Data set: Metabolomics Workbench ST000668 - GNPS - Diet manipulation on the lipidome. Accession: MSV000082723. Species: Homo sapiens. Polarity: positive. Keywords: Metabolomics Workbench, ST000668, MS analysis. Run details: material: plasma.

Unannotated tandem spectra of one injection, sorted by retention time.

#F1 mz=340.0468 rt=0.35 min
MZ          Height [%]
71.044      3
88.066      3
157.120     4
162.112     100
173.083     4
177.040     10
179.041     53
181.037     34
198.095     2
198.110     5
217.100     11
287.050     5
323.164     4
340.047     12

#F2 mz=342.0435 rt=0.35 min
MZ          Height [%]
126.059     9
133.097     7
155.068     11
160.074     2
162.113     100
173.081     15
179.040     24
181.037     14
182.000     8
198.093     11
215.125     6
217.107     20
302.064     3
323.175     14

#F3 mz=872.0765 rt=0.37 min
MZ          Height [%]
202.970     20
260.927     33
268.997     20
276.902     65
284.971     78
300.946     58
393.207     100
411.966     22
424.932     26
440.908     54
448.975     48
464.951     48
506.940     24
522.908     44
530.981     36
546.956     29
604.913     91
605.279     30
612.993     20
628.955     54
792.299     19
792.964     70

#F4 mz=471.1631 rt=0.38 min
MZ          Height [%]
136.940     2
186.994     1
202.968     7
218.942     16
268.999     3
284.972     12
292.876     1
300.946     39
366.975     1
382.950     4
433.003     2
464.952     22
469.659     1
471.162     100

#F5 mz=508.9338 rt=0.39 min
MZ          Height [%]
202.967     3
218.941     6
262.924     2
268.998     2
284.970     6
300.945     18
382.947     3
464.949     13
471.161     100

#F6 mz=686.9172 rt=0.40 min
MZ          Height [%]
136.939     18
202.969     16
218.942     55
234.917     13
276.900     11
284.972     41
292.874     16
300.945     100
316.919     42
382.948     23
398.922     9
448.976     16
464.951     66
480.924     49
490.825     13
522.907     18
546.952     56
562.926     35
588.802     15
620.885     17
644.931     93
686.914     10

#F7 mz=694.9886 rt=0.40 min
MZ          Height [%]
218.942     9
234.916     6
236.916     5
284.972     11
292.875     5
300.947     12
316.919     14
318.918     8
416.893     5
448.977     7
464.951     10
480.924     7
496.899     6
498.899     8
514.870     6
530.980     8
546.955     10
562.926     6
596.870     19
644.930     16
687.260     100
694.987     9

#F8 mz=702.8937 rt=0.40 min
MZ          Height [%]
218.943     16
234.916     11
276.901     12
284.972     16
292.875     13
300.945     18
316.920     25
318.919     16
448.977     11
464.954     10
480.926     12
498.899     19
530.983     14
538.884     11
546.956     13
562.926     13
596.876     24
644.927     15
687.259     100
694.847     19
694.986     12
702.890     15

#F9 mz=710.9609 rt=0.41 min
MZ          Height [%]
218.943     29
234.916     23
276.900     21
284.971     56
292.875     23
300.946     58
316.920     41
318.918     24
382.948     22
448.978     42
464.951     47
514.873     24
530.983     31
538.886     20
546.954     86
596.877     21
612.848     23
644.931     22
687.262     96
694.985     21
702.889     23
710.957     100

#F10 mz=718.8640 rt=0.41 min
MZ          Height [%]
218.942     49
234.916     36
276.900     40
284.972     74
292.875     65
300.945     81
316.919     70
318.918     25
440.907     27
448.975     57
456.881     37
464.952     66
480.924     34
514.875     34
530.978     49
538.885     67
546.954     96
554.860     36
687.257     100
702.888     25
710.959     100
718.865     77

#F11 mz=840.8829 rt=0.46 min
MZ          Height [%]
218.943     38
234.918     40
300.946     49
316.921     91
318.918     21
332.893     25
398.921     47
414.896     33
425.131     24
464.950     22
479.386     15
480.925     65
496.898     63
562.926     24
578.901     100
580.898     45
594.876     43
676.875     32
676.900     17
678.885     16
692.850     34
840.878     22

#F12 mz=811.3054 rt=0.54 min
MZ          Height [%]
425.136     100
453.167     19
463.265     2
473.264     13
521.308     24
811.303     8

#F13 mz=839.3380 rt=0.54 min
MZ          Height [%]
425.136     65
453.167     100
521.308     3
839.341     21

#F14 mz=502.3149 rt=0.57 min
MZ          Height [%]
88.113      72
415.211     2
437.192     53
475.276     7
488.299     7
502.314     100

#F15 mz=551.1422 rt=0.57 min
MZ          Height [%]
437.191     23
453.166     100
475.280     4
488.298     3
502.315     98
551.142     4

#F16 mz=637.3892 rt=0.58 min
MZ          Height [%]
175.133     5
223.115     2
233.174     4
291.219     2
437.195     7
453.166     52
502.315     24
541.393     23
551.144     2
551.316     8
558.375     2
558.420     59
637.391     100

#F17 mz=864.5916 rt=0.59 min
MZ          Height [%]
437.192     4
453.166     21
502.311     10
541.391     11
558.422     25
637.388     100

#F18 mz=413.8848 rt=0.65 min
MZ          Height [%]
119.084     22
133.065     18
135.079     6
135.086     2
156.093     5
157.100     2
159.114     5
181.104     8
183.121     2
199.112     15
209.077     6
263.128     6
397.170     5
397.200     100
397.247     9
397.314     4

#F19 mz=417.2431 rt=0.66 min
MZ          Height [%]
117.068     3
119.085     100
120.088     69
121.092     19
133.064     3
134.069     2
135.080     9
136.084     7
137.086     3
283.144     2
397.200     11

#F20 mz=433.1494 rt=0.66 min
MZ          Height [%]
69.035      2
107.086     4
108.089     2
119.086     72
120.089     48
129.054     3
135.080     36
136.084     19
147.065     3
281.138     9
282.141     14
296.120     2
398.203     4
415.210     7
416.213     100
417.221     3

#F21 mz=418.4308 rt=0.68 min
MZ          Height [%]
116.063     2
117.074     6
118.074     6
119.085     77
120.089     100
121.091     25
122.095     3
133.066     8
134.066     3
135.079     9
136.081     7
137.091     5
137.096     3
138.091     2

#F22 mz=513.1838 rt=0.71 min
MZ          Height [%]
453.166     35
471.167     3
473.264     100
513.179     26

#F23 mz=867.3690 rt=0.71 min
MZ          Height [%]
451.723     4
453.165     100
454.058     9
454.244     7
454.380     8
454.410     7
454.556     21
454.721     12
454.880     7
455.057     6
867.369     39

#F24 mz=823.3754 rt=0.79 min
MZ          Height [%]
409.173     16
415.210     21
437.193     100
453.165     3
454.170     2
455.167     5
460.269     17
502.315     24
823.378     38

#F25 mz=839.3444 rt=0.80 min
MZ          Height [%]
409.173     15
415.209     6
425.147     24
437.193     100
453.166     74
454.169     3
455.167     5
460.270     6
502.315     9
823.376     36
839.352     14

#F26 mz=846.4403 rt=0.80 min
MZ          Height [%]
119.086     10
135.080     3
281.138     8
415.210     100
432.238     41
453.167     3
846.442     19

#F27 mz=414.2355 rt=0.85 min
MZ          Height [%]
117.070     3
119.085     100
129.054     4
133.064     11
135.080     28
157.101     2
159.116     3
199.111     3
207.101     5
217.122     3
247.132     4
261.111     2
263.127     41
313.119     13
369.182     11
397.200     92
414.234     88

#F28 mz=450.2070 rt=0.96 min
MZ          Height [%]
119.085     57
133.062     6
135.079     10
235.146     5
263.234     5
279.124     5
287.069     6
299.126     5
299.258     22
343.130     30
349.094     14
394.088     6
399.195     26
405.157     11
409.334     7
427.211     13
427.339     4
432.886     10
433.177     34
433.208     5
444.253     100
444.360     4

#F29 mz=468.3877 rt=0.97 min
MZ          Height [%]
161.131     17
184.072     54
239.146     10
299.257     8
343.126     24
349.098     20
355.212     15
394.089     9
399.197     24
405.159     20
427.207     10
432.884     11
433.176     71
433.334     16
444.253     100
450.150     18
450.212     48
450.292     12
457.250     98
457.296     8
457.357     16
468.394     9

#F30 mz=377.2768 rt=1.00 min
MZ          Height [%]
59.062      100
149.094     2
274.973     10
292.983     16
335.035     6
340.172     9
357.181     46
357.238     3
357.283     4
357.306     3

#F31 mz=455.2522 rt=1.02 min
MZ          Height [%]
59.063      52
133.063     14
235.133     11
251.127     100
261.109     16
335.024     5
357.179     17
367.187     8
377.177     5
377.283     16
385.197     39
402.230     18
402.265     3
403.326     6
421.335     8
439.149     9
439.197     79
439.248     23
439.279     5
439.328     6
439.357     13
455.256     45

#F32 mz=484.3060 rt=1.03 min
MZ          Height [%]
88.113      18
133.086     7
177.111     5
251.127     39
261.111     6
327.200     15
357.185     11
377.283     8
385.198     10
389.342     8
403.356     39
413.341     28
421.365     6
431.350     55
439.199     40
439.253     5
439.274     5
449.362     47
455.167     100
455.253     54
467.372     68
484.304     41

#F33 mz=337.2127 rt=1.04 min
MZ          Height [%]
59.063      6
119.083     4
130.074     5
133.061     15
158.103     2
165.092     4
187.113     7
302.214     4
321.241     100
337.211     28

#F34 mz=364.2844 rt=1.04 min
MZ          Height [%]
117.068     8
119.088     7
129.068     13
131.083     10
143.080     6
145.100     12
147.080     9
149.132     9
159.115     9
161.096     7
179.106     11
233.035     7
283.205     7
301.215     23
302.217     12
321.149     7
321.239     100
327.080     29
337.211     35
344.258     10
344.312     13
364.286     18

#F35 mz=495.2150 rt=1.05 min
MZ          Height [%]
173.130     7
184.073     21
185.075     7
283.204     7
301.215     22
302.219     9
321.242     59
327.080     15
337.214     11
344.311     14
364.162     7
364.283     24
415.357     33
433.360     36
451.368     11
451.387     12
469.364     7
469.387     22
486.293     27
486.345     11
486.379     24
495.215     100

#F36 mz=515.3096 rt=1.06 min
MZ          Height [%]
59.062      63
184.072     28
185.077     10
301.215     19
319.261     8
321.239     50
327.077     9
337.212     10
364.289     24
415.356     19
433.367     34
435.161     7
441.231     12
451.380     26
469.389     16
477.389     7
486.295     29
486.324     9
486.416     7
495.211     100
495.324     29
515.310     98

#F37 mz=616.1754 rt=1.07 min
MZ          Height [%]
184.072     15
495.215     5
515.311     8
515.366     3
524.310     5
525.182     3
542.323     76
557.160     10
616.176     100

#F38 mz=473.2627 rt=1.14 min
MZ          Height [%]
59.062      100
133.063     2
133.085     4
149.023     7
177.113     4
209.076     4
230.249     4
256.261     12
274.273     48
279.101     4
279.160     7
283.175     8
318.242     2
318.300     41
341.091     7
358.193     3
423.327     16
440.210     3
440.357     24
473.264     75

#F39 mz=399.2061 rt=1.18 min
MZ          Height [%]
119.086     6
133.065     10
135.080     19
136.082     2
145.100     3
149.096     4
157.100     3
171.117     4
199.111     5
207.102     26
263.128     23
301.142     5
397.200     100
399.206     6

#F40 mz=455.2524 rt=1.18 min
MZ          Height [%]
59.063      31
133.065     2
135.079     4
171.117     3
199.110     4
207.101     12
217.121     3
263.128     26
301.139     3
397.198     100
399.206     6
399.320     3
399.333     2
442.258     10
455.249     4

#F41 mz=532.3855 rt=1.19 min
MZ          Height [%]
125.000     2
184.073     81
397.200     8
468.307     3
502.324     5
520.339     100
532.387     12

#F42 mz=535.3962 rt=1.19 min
MZ          Height [%]
184.072     45
339.251     5
397.201     7
468.313     3
500.378     4
502.323     6
515.359     4
520.337     100
532.268     3
532.291     2
532.390     23
535.391     22

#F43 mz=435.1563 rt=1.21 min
MZ          Height [%]
419.182     100
419.269     8
435.153     51

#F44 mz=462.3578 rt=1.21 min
MZ          Height [%]
119.085     17
120.093     8
121.097     5
133.067     9
134.068     6
165.089     6
223.168     10
233.107     5
277.208     5
315.180     28
371.190     6
399.202     9
399.225     4
399.250     8
419.181     89
419.300     6
427.301     16
435.158     100
444.319     9
444.328     5
444.338     8
445.335     6

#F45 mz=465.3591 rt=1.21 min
MZ          Height [%]
59.064      8
133.063     18
135.077     6
161.128     9
209.121     6
223.167     6
315.180     18
399.204     22
399.255     6
405.167     36
417.220     13
419.184     100
419.332     7
427.303     18
427.318     10
435.157     83
444.261     6
444.328     25
445.235     9
445.329     12
462.266     12
462.359     24

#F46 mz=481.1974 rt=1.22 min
MZ          Height [%]
133.062     17
134.067     7
223.170     9
315.184     13
399.237     8
399.254     5
405.166     57
409.317     6
417.215     6
419.181     100
419.265     13
427.296     9
427.312     11
435.157     75
435.337     13
444.322     24
448.360     10
462.288     6
462.355     7
465.223     88
465.362     11
481.194     62

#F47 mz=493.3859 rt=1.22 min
MZ          Height [%]
133.088     9
163.146     9
277.222     11
357.336     9
403.356     25
405.161     39
413.337     27
419.185     49
421.347     9
427.297     12
431.348     13
435.158     87
444.332     27
445.337     14
449.357     25
449.373     10
462.269     13
465.227     71
465.341     11
467.363     51
481.196     100
484.381     25

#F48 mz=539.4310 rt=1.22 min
MZ          Height [%]
277.220     20
315.181     13
389.338     9
403.349     14
405.168     40
419.182     69
427.301     21
431.345     12
435.155     54
444.338     25
449.359     19
465.225     100
465.267     14
465.346     15
467.368     46
481.192     62
481.209     41
484.302     30
484.393     20
493.248     19
493.319     39
493.388     21

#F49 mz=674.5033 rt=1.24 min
MZ          Height [%]
133.086     5
177.111     2
184.072     6
415.254     8
481.197     2
483.249     11
493.313     3
503.306     5
542.319     35
542.422     3
550.326     8
568.337     100
569.423     3
586.448     34
614.179     13
616.176     7
674.502     26

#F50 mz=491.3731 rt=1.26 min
MZ          Height [%]
133.065     87
135.078     13
141.090     9
177.125     10
184.072     37
231.100     31
233.116     11
249.111     100
291.158     22
309.170     30
398.200     29
398.324     38
415.207     19
425.348     21
471.282     8
471.331     15
473.369     7
482.201     20
482.322     34
488.297     65
488.345     14
491.367     8

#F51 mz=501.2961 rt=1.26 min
MZ          Height [%]
59.063      100
133.065     18
177.127     7
184.072     24
231.101     16
233.116     6
249.112     73
291.159     19
309.167     16
359.211     5
398.203     19
398.327     24
415.208     6
425.231     8
471.280     9
471.338     9
482.204     17
482.325     40
488.298     50
488.354     22
491.323     61
501.294     95

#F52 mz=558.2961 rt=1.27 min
MZ          Height [%]
104.108     2
162.955     3
249.111     3
337.269     1
354.278     1
385.273     15
398.328     1
415.213     1
467.274     2
482.322     2
488.299     4
488.354     2
491.321     4
491.367     1
499.220     16
501.293     12
508.279     5
523.429     1
526.293     31
526.345     5
526.436     1
558.292     100

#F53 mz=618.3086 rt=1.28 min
MZ          Height [%]
383.256     2
499.218     4
502.258     2
507.246     63
526.292     4
558.292     25
566.320     100
618.305     30

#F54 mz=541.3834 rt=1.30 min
MZ          Height [%]
184.072     26
311.253     3
371.196     14
448.342     7
457.231     4
476.315     10
494.323     100
516.304     14
516.332     2
541.386     8

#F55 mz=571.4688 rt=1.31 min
MZ          Height [%]
59.062      2
184.073     16
371.198     12
431.169     4
448.343     7
457.231     8
476.314     9
494.322     100
516.252     2
516.303     13
516.329     7
541.386     10
542.312     3

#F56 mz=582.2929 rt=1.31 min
MZ          Height [%]
104.108     3
184.072     22
371.197     14
448.347     8
457.230     9
476.314     5
494.323     100
494.373     3
516.303     13
516.327     5
516.368     2
523.218     15
541.380     9
542.313     4
571.330     4
571.349     7
582.292     63

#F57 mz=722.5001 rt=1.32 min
MZ          Height [%]
133.086     5
177.110     3
184.073     4
247.206     4
291.230     6
371.195     8
457.233     6
476.309     4
494.324     66
516.301     12
523.223     10
531.248     43
541.384     7
571.351     7
573.396     15
582.293     52
582.460     3
590.321     87
590.426     35
617.183     10
705.480     8
722.505     100

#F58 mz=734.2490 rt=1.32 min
MZ          Height [%]
184.071     4
247.206     3
291.232     5
371.196     4
457.232     4
494.324     39
516.303     7
523.221     5
531.245     27
541.383     3
573.394     9
582.294     35
590.319     45
590.424     23
616.172     82
617.180     15
674.228     20
676.243     4
677.228     4
705.476     13
722.428     5
722.499     100

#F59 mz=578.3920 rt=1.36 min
MZ          Height [%]
184.073     40
502.327     5
520.339     100
526.330     9
544.339     84
578.393     10

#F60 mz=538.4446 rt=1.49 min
MZ          Height [%]
184.073     25
185.075     7
503.330     11
503.407     3
521.342     100
521.417     2
